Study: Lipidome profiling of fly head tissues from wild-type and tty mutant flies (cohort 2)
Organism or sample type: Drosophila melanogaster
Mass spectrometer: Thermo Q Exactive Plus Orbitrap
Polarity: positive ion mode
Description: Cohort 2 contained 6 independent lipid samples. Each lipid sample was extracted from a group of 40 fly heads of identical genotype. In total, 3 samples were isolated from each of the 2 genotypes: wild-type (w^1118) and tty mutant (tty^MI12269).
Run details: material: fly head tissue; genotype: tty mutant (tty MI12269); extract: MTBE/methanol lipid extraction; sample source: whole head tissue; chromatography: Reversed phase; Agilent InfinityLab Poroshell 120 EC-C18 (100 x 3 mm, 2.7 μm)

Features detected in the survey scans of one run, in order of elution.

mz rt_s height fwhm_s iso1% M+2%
621.415 665 5.1e5 10 40 11
305.244 665 3.9e5 10 - -
402.200 665 2.7e5 12 - -
709.436 665 2.6e5 12 - -
737.014 665 2.2e5 15 - -
350.302 665 1.8e5 10 - -
629.439 665 1.8e5 11 - -
328.320 665 1.5e5 11 - -
600.437 665 1.4e5 8 - -
446.280 665 1.1e5 10 - -
654.514 665 1.0e5 12 50 -
638.391 665 1.0e5 10 - -
597.400 666 5.1e5 8 36 -
602.356 666 3.8e5 11 - -
339.162 666 1.2e5 9 - -
467.223 667 1.3e5 15 - -
469.330 668 1.3e5 6 32 -
603.359 668 1.7e5 10 21 -
736.512 669 2.5e5 16 41 -
618.330 669 2.3e5 13 33 -
574.384 670 1.1e5 12 - -
519.488 670 6.4e5 10 36 -
552.402 670 2.1e5 12 32 -
925.519 670 1.7e5 30 - -
431.384 671 1.4e5 9 26 -
497.287 671 1.3e5 12 - -
319.224 671 2.5e5 21 - -
714.499 672 1.9e5 16 - -
424.282 672 1.2e5 13 31 -
306.276 672 4.6e5 13 21 -
473.431 672 3.4e5 11 25 -
487.446 672 1.2e5 10 - -
610.488 672 1.1e5 11 - -
423.344 674 1.6e5 14 29 -
715.001 674 1.5e5 15 - -
511.358 675 3.7e5 12 - -
482.360 676 2.0e5 12 27 -
692.486 676 1.6e5 12 - -
1012.713 676 1.1e5 13 - -
476.422 677 1.9e5 7 41 37
